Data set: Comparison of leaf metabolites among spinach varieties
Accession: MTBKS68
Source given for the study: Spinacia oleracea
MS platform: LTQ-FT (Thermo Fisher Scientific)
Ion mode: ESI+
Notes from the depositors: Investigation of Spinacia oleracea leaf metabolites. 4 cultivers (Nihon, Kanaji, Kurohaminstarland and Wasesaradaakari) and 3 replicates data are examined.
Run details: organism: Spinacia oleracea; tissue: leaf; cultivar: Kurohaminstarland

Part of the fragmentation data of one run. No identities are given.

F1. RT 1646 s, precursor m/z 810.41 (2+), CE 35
308.26|2.1
666.19|8.3
666.85|2.9
680.24|41.9
680.94|10.0
722.77|9.7
723.49|4.4
727.72|3.4
728.42|2.3
736.91|100.0
737.95|5.6
788.47|18.8
793.30|4.9
793.93|6.7
995.47|3.1
1065.46|5.5
1066.46|6.9
1164.48|7.6
1165.57|15.6
1166.51|5.7
1221.68|3.2
1222.52|5.7
1223.59|2.9

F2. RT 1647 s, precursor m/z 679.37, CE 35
193.45|11.1
273.25|20.0
319.15|19.9
355.32|6.8
356.53|18.3
359.41|49.6
361.23|5.7
363.28|23.9
441.47|11.5
464.25|18.7
466.56|7.1
485.42|7.0
494.21|7.7
503.09|8.4
508.01|70.8
510.24|4.1
522.05|100.0
529.98|6.0
533.98|4.4
567.12|9.8
589.39|6.0
619.93|16.6
629.22|12.8
642.79|23.9
647.20|52.7
661.37|73.3

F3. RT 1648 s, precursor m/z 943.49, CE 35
489.32|100.0
619.56|50.0
689.46|74.5
746.39|47.2
748.90|23.4
781.25|17.1

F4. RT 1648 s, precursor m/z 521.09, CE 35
345.10|100.0

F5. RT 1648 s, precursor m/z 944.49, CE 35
543.09|19.1
665.69|7.7
746.27|6.4
914.91|100.0
926.09|20.3
927.50|71.7

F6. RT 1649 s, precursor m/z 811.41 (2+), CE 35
308.15|3.0
666.18|12.9
666.93|4.5
671.69|2.2
680.35|64.4
681.41|2.9
722.71|14.4
723.50|4.3
728.09|5.5
736.74|100.0
737.43|29.3
788.26|14.4
788.94|9.6
793.23|5.1
793.97|10.0
801.90|2.4
994.41|2.4
995.45|3.8
1065.40|4.4
1066.39|4.9
1067.38|3.0
1164.43|9.9
1165.47|20.3
1166.53|6.0
1221.54|3.2
1222.45|10.1

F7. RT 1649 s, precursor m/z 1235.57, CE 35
810.38|24.4
815.22|51.3
1119.40|100.0

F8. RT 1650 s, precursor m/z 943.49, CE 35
487.31|100.0
765.74|27.8
810.83|53.5
893.34|27.9

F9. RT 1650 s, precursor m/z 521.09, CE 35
345.05|100.0

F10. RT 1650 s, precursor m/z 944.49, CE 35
386.58|15.1
588.43|14.9
678.49|31.1
908.06|55.0
925.60|100.0

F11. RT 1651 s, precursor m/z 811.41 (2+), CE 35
308.15|2.4
439.31|2.2
666.23|14.1
666.88|4.3
671.57|4.5
680.18|51.6
681.02|21.3
722.91|18.4
727.67|3.1
728.38|4.1
736.69|100.0
737.44|36.2
788.34|19.0
789.09|6.7
793.59|14.1
794.36|2.2
802.13|2.9
994.52|2.8
995.40|3.3
1065.41|4.1
1066.44|8.4
1067.53|2.9
1164.46|8.6
1165.50|19.8
1166.54|5.4
1221.51|2.5
1222.49|6.6
1223.55|3.1

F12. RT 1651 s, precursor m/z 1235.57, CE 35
1101.60|100.0

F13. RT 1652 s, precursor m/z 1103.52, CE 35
339.29|17.3
443.05|20.0
486.45|38.1
487.29|12.7
488.29|16.2
599.38|21.2
607.24|36.3
608.03|37.6
609.24|11.2
634.38|21.1
647.14|17.2
648.32|74.8
649.15|25.1
665.07|27.8
666.15|95.1
667.45|33.4
690.93|26.3
691.56|17.3
765.36|26.4
813.46|17.4
822.92|100.0
823.87|11.8
875.50|15.6
893.70|24.0
913.16|34.4
916.41|33.4
942.35|15.3
971.28|22.0
980.53|36.2
981.64|28.4
1044.57|23.8
1045.38|23.3
1058.25|19.5
1077.08|33.3
1084.28|22.4
1085.30|46.1

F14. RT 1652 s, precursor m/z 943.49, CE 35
730.65|31.9
753.99|67.5
814.39|100.0

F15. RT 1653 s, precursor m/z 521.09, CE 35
345.05|100.0

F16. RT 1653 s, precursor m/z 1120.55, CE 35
599.30|39.7
608.48|9.2
709.34|100.0
824.98|8.4
881.86|30.9
914.46|22.0
939.77|28.5
989.99|83.6
1008.06|96.1

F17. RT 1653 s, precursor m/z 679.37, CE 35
203.20|12.4
393.27|59.2
395.46|14.0
397.54|4.9
401.14|15.7
411.09|14.9
423.21|8.9
441.54|4.2
456.66|100.0
457.46|39.8
467.07|15.6
489.61|10.5
494.48|12.3
503.16|12.3
521.78|5.4
533.48|16.9
558.15|24.9
567.49|29.6
598.25|31.0
603.28|5.7
606.72|10.5
629.02|21.8
630.63|39.3
642.72|25.2
647.11|30.1
652.33|7.3
657.67|18.0
661.29|31.4

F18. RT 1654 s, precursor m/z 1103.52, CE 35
391.21|11.2
451.14|5.3
485.28|26.9
487.14|21.5
518.13|8.6
563.37|22.1
599.27|8.1
607.35|9.2
648.55|48.1
665.27|32.1
666.27|46.7
760.33|17.9
762.48|8.4
779.74|6.5
823.11|23.0
832.50|7.1
855.58|13.9
861.68|10.5
876.44|27.5
893.43|47.6
894.23|5.5
896.57|6.5
902.34|14.4
971.37|34.5
972.44|12.2
976.43|32.9
980.58|19.6
981.54|72.2
995.39|23.7
1020.23|83.4
1041.37|9.9
1045.44|23.4
1057.71|100.0
1060.66|31.8
1077.67|32.3
1085.50|65.5

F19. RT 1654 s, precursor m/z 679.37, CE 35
344.27|23.0
358.96|23.7
385.37|38.0
393.08|29.4
394.99|12.3
411.25|26.9
424.07|15.2
439.17|48.8
444.99|52.2
456.85|33.7
457.50|100.0
467.50|16.1
502.72|23.4
508.21|21.8
551.54|13.6
591.40|36.7
598.15|24.8
610.05|58.8
628.90|32.9
633.45|71.4
642.98|29.4
647.07|47.0
661.12|16.0

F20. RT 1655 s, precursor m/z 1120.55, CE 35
699.44|24.0
861.42|11.5
889.09|100.0

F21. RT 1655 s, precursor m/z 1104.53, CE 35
339.29|13.5
349.39|15.3
485.41|9.1
486.32|17.1
487.57|42.2
489.06|10.9
515.52|13.2
563.88|13.8
607.36|25.5
620.53|17.1
635.09|7.3
648.16|56.0
649.01|16.2
650.30|11.4
666.09|19.5
667.27|100.0
733.23|35.5
746.08|18.6
823.57|9.9
830.89|15.0
834.04|14.7
839.50|16.9
894.16|18.2
914.17|31.2
924.51|33.6
980.35|13.9
981.56|11.0
983.49|27.5
991.50|23.7
995.48|15.3
1044.47|13.9
1045.22|16.1
1046.33|8.6
1058.51|7.9
1076.96|11.7
1078.09|60.9

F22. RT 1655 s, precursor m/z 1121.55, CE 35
530.44|12.6
537.39|13.6
576.10|9.2
676.09|10.8
699.74|17.6
757.93|36.1
869.90|3.0
877.94|40.5
890.17|60.0
909.03|7.7
964.34|5.1
965.92|24.4
970.29|14.3
989.93|100.0
1007.66|6.8
1015.63|8.1
1078.69|7.6
1090.07|18.1
1093.57|22.3
1104.40|4.7

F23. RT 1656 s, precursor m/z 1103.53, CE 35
312.48|13.1
339.50|10.9
367.15|16.7
371.94|14.4
484.88|11.5
485.78|31.7
486.64|29.6
487.58|9.9
504.16|24.4
563.31|26.8
648.40|59.8
649.32|42.3
665.17|35.0
666.31|77.7
667.44|50.5
728.89|23.6
883.06|22.4
893.43|55.1
922.03|25.5
938.98|27.3
944.63|12.6
971.41|49.9
972.40|16.4
980.67|17.3
989.15|10.5
1011.06|24.2
1020.58|38.8
1044.51|12.1
1045.18|12.6
1056.21|13.7
1057.68|20.6
1058.49|37.1
1076.37|15.7
1077.37|13.5
1085.63|100.0
1089.82|31.8

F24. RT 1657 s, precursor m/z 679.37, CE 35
225.42|18.2
359.26|22.2
393.31|18.9
401.32|25.2
438.92|52.8
445.31|23.1
456.73|44.2
457.51|14.1
464.31|68.4
466.49|22.9
484.11|13.2
503.04|11.6
505.32|34.3
517.50|100.0
522.22|6.8
590.85|26.9
591.94|30.8
596.34|34.5
602.40|38.9
615.33|13.4
633.48|43.8
643.03|45.1
646.95|28.7
661.30|90.2

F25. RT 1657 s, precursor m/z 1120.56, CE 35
477.55|26.7
1028.11|53.8
1031.91|88.3
1033.13|62.2
1033.99|57.9
1084.15|100.0

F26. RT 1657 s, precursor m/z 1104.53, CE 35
354.96|7.2
485.48|7.2
486.80|13.9
488.25|12.9
507.34|22.8
557.34|22.5
599.51|13.2
606.31|8.2
609.11|17.7
621.24|15.0
649.29|14.1
665.29|10.6
666.92|58.3
667.53|19.4
668.47|45.2
718.00|15.3
732.53|11.7
748.31|59.8
822.54|10.7
834.44|5.8
835.53|19.6
882.91|53.5
893.49|12.5
894.61|13.7
895.77|18.9
939.18|22.1
972.35|46.0
981.57|31.3
1020.79|76.7
1021.64|17.8
1042.80|12.7
1057.88|100.0
1086.26|42.1
1087.24|16.1

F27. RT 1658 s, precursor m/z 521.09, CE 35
345.04|100.0

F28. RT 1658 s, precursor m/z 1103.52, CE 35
339.09|9.1
357.41|6.8
372.19|6.6
485.21|51.9
486.41|48.7
563.09|11.6
625.39|9.8
633.41|14.5
637.28|12.6
647.18|27.8
648.23|100.0
649.35|21.6
665.29|80.5
666.30|80.2
667.39|16.3
714.63|14.0
733.16|7.8
777.75|16.0
822.52|15.9
893.35|29.5
894.16|9.8
972.80|6.9
980.02|17.8
981.62|15.5
990.33|27.0
1000.28|8.6
1020.56|49.5
1023.13|14.0
1045.02|8.5
1048.16|9.8
1057.71|12.6
1058.43|21.7
1074.67|15.4
1077.10|14.4
1084.56|41.0
1085.64|51.3

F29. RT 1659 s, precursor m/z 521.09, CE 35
345.09|100.0

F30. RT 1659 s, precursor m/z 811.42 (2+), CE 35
308.27|2.6
456.26|2.1
538.28|2.3
666.46|23.8
680.17|45.6
680.85|14.8
681.59|3.5
722.77|10.7
723.51|5.5
728.20|6.2
729.05|3.9
736.80|100.0
737.45|33.9
779.76|2.3
788.22|17.4
788.88|7.7
793.52|10.4
794.39|3.0
801.96|3.3
995.50|4.4
1065.42|5.4
1066.51|4.9
1164.64|11.2
1165.51|18.4
1166.60|5.3
1221.47|3.7
1222.53|6.8
1223.56|3.4

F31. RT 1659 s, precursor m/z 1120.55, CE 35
765.96|39.7
958.48|23.7
1049.08|100.0
1094.03|23.5

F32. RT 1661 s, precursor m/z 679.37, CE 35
219.44|11.4
246.05|3.7
255.03|6.7
270.01|7.0
344.04|4.3
357.12|14.4
359.13|26.0
396.69|18.4
413.09|9.5
423.14|18.2
431.29|22.3
453.31|2.9
485.00|7.8
502.91|15.6
508.14|2.6
514.29|7.8
522.24|18.3
543.36|2.6
547.19|18.5
559.01|8.7
619.79|10.3
625.22|5.4
637.53|11.1
647.14|44.8
661.46|36.3
662.28|32.3
665.98|100.0

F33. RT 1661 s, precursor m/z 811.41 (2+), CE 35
666.21|9.7
666.95|2.6
680.19|41.9
680.97|11.1
722.73|9.7
723.52|2.6
728.21|3.4
736.85|100.0
737.98|2.6
788.29|13.7
788.91|3.4
793.55|7.4
801.88|2.6
994.39|2.3
1065.36|3.4
1066.54|6.2
1164.49|6.8
1165.51|10.4
1166.58|4.0
1221.66|3.9
1222.54|4.0
1223.50|2.1

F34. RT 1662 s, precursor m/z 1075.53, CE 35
433.33|22.6
459.04|30.9
819.45|100.0
994.53|35.1

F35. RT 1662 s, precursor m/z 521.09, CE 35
345.06|100.0
359.10|14.8

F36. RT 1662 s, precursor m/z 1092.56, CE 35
1056.15|100.0

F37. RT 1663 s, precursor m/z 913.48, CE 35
554.53|100.0
675.42|9.3
718.86|5.2
869.45|7.2
880.95|16.7

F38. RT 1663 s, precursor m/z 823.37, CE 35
308.42|14.6
409.49|40.6
413.32|36.9
422.64|64.5
446.33|24.1
478.71|24.4
543.03|19.4
547.97|75.5
643.54|24.3
661.44|88.2
702.97|72.5
746.96|82.5
776.95|27.2
778.73|100.0
787.04|91.9
792.47|77.9
793.47|33.5
805.23|93.8

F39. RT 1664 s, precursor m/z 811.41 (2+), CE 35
308.21|3.2
439.14|2.1
456.08|2.5
555.24|2.2
666.20|19.3
666.93|4.2
680.16|68.7
680.98|17.2
722.71|17.7
723.47|5.7
728.06|6.9
736.41|49.9
737.02|100.0
737.91|4.2
788.25|17.0
788.90|9.7
793.62|11.8
794.43|2.5
801.70|3.6
994.38|4.4
995.39|4.1
1065.46|7.7
1066.50|8.6
1067.54|2.2
1164.51|14.0
1165.52|22.3
1166.59|6.0
1221.56|6.9
1222.53|8.4
1223.58|4.1

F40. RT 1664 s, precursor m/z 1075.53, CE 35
665.39|10.1
896.33|100.0
1000.68|23.2
